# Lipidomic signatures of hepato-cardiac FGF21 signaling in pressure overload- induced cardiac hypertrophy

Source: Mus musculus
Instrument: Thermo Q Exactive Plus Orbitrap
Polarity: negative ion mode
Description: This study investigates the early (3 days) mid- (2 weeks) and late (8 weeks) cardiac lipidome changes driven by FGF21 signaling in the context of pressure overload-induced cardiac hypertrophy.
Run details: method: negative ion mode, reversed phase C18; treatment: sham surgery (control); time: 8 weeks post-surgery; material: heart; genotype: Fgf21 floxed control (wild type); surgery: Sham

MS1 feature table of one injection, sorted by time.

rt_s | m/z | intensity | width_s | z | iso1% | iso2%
265 | 359.8462 | 8.6e4 | 9 | - | - | -
265 | 178.8575 | 7.8e4 | 3 | - | - | -
265 | 1070.4923 | 7.0e4 | 7 | - | - | -
265 | 245.0039 | 6.8e4 | 19 | - | - | -
266 | 156.8936 | 5.0e5 | 5 | - | - | -
266 | 798.5301 | 1.2e5 | 13 | 1 | 52 | -
267 | 860.5459 | 1.3e5 | 7 | 1 | 53 | -
267 | 473.2829 | 9.5e4 | 11 | - | - | -
267 | 861.5939 | 8.0e4 | 10 | - | - | -
267 | 204.9395 | 4.6e5 | 3 | - | - | -
267 | 172.0968 | 4.0e5 | 228 | 1 | 10 | -
267 | 289.0117 | 7.3e4 | 88 | - | - | -
267 | 389.0061 | 7.1e4 | 25 | - | - | -
267 | 527.0347 | 6.7e4 | 5 | - | - | -
268 | 244.9037 | 8.8e4 | 12 | - | - | -
268 | 212.9972 | 7.2e4 | 9 | - | - | -
269 | 156.8936 | 4.8e5 | 3 | - | - | -
269 | 218.9881 | 1.5e5 | 58 | - | - | -
269 | 441.4068 | 9.6e4 | 5 | - | - | -
269 | 894.5668 | 8.7e4 | 6 | - | - | -
269 | 293.1798 | 7.2e4 | 6 | - | - | -
270 | 178.8577 | 1.4e5 | 5 | - | - | -
270 | 150.8883 | 1.0e5 | 6 | - | - | -
270 | 376.8362 | 8.9e4 | 50 | - | - | -
270 | 297.1467 | 8.5e4 | 14 | - | - | -
270 | 214.8508 | 6.8e4 | 27 | - | - | -
271 | 226.9943 | 8.8e4 | 83 | - | - | -
271 | 479.0339 | 7.1e4 | 29 | - | - | -
271 | 439.3797 | 1.9e5 | 4 | - | - | -
271 | 226.9086 | 1.2e5 | 28 | - | - | -
271 | 834.5306 | 8.3e4 | 7 | - | - | -
272 | 355.3224 | 7.6e4 | 13 | - | - | -
273 | 874.5623 | 1.8e5 | 8 | 1 | 54 | -
273 | 795.5193 | 1.5e5 | 6 | 1 | 52 | -
273 | 368.9996 | 7.2e4 | 74 | - | - | -
273 | 243.9529 | 6.9e4 | 49 | - | - | -
274 | 745.5042 | 7.2e4 | 5 | - | - | -
275 | 521.3852 | 1.5e5 | 5 | - | - | -
275 | 743.4879 | 1.0e5 | 7 | 1 | 39 | -
275 | 341.8847 | 7.7e4 | 13 | - | - | -
275 | 762.5093 | 7.5e4 | 8 | - | - | -
275 | 807.5389 | 6.7e4 | 6 | - | - | -
276 | 806.5354 | 7.6e4 | 11 | - | - | -
276 | 367.0040 | 6.3e4 | 17 | - | - | -
276 | 769.5034 | 2.9e5 | 6 | 1 | 50 | -
276 | 349.0134 | 6.4e4 | 74 | - | - | -
277 | 856.5510 | 1.4e5 | 6 | 1 | 65 | -
277 | 483.4422 | 7.0e4 | 4 | - | - | -
278 | 197.8513 | 3.6e5 | 12 | - | - | -
278 | 224.8707 | 1.6e5 | 12 | - | - | -
278 | 222.8737 | 1.6e5 | 13 | - | - | -
278 | 178.8577 | 1.3e5 | 11 | - | - | -
278 | 210.8479 | 1.1e5 | 4 | - | - | -
278 | 214.8458 | 7.0e4 | 12 | - | - | -
279 | 293.1798 | 7.2e4 | 12 | - | - | -
279 | 423.0082 | 6.8e4 | 57 | - | - | -
281 | 907.5357 | 2.6e5 | 5 | 1 | 58 | 21
281 | 915.5521 | 6.8e4 | 6 | - | - | -
282 | 772.4938 | 1.0e5 | 6 | 1 | 57 | -
282 | 804.4988 | 1.0e5 | 8 | - | - | -
282 | 228.9052 | 8.7e4 | 32 | - | - | -
282 | 805.5019 | 8.6e4 | 5 | - | - | -
282 | 1047.4918 | 8.0e4 | 4 | - | - | -
283 | 212.9102 | 1.3e5 | 65 | - | - | -
283 | 342.8556 | 9.1e4 | 11 | - | - | -
283 | 962.5232 | 8.4e4 | 11 | - | - | -
284 | 156.8936 | 4.9e5 | 10 | - | - | -
284 | 172.0968 | 3.1e5 | 7 | - | - | -
284 | 427.3732 | 1.9e5 | 9 | 1 | 35 | -
284 | 749.5457 | 1.0e5 | 6 | - | - | -
284 | 840.6221 | 7.8e4 | 19 | - | - | -
284 | 183.8551 | 7.4e4 | 30 | - | - | -
284 | 401.0060 | 6.9e4 | 109 | - | - | -
284 | 308.9980 | 6.8e4 | 73 | - | - | -
285 | 860.5461 | 2.6e5 | 6 | 1 | 51 | -
286 | 806.4985 | 2.0e5 | 7 | 1 | 52 | -
286 | 997.4758 | 9.8e4 | 9 | 1 | 54 | -
286 | 858.5662 | 8.6e4 | 11 | - | - | -
286 | 341.8847 | 6.1e4 | 7 | - | - | -
287 | 571.3611 | 2.9e5 | 5 | 1 | 37 | -
287 | 687.2816 | 2.2e5 | 6 | 1 | 70 | -
287 | 458.3796 | 2.0e5 | 5 | - | - | -
287 | 447.3551 | 1.2e5 | 4 | - | - | -
287 | 788.5250 | 9.9e4 | 9 | - | - | -
287 | 527.2984 | 9.4e4 | 5 | - | - | -
287 | 525.3708 | 7.7e4 | 3 | - | - | -
287 | 262.9951 | 7.1e4 | 105 | - | - | -
288 | 511.0400 | 7.1e4 | 55 | - | - | -
288 | 215.8453 | 6.4e4 | 15 | - | - | -
289 | 908.5826 | 2.9e5 | 6 | 1 | 56 | -
289 | 786.5095 | 1.4e5 | 7 | 1 | 54 | -
289 | 212.9972 | 6.3e4 | 10 | - | - | -
289 | 349.0130 | 6.2e4 | 20 | - | - | -
290 | 178.8577 | 8.9e4 | 13 | - | - | -
291 | 916.5720 | 6.4e4 | 4 | - | - | -
292 | 725.5219 | 2.8e5 | 5 | 1 | 50 | -
292 | 798.5304 | 2.7e5 | 7 | 1 | 68 | -
292 | 832.5147 | 2.0e5 | 8 | - | - | -
292 | 455.0144 | 6.8e4 | 89 | - | - | -
293 | 859.5885 | 4.2e5 | 15 | 1 | 56 | -
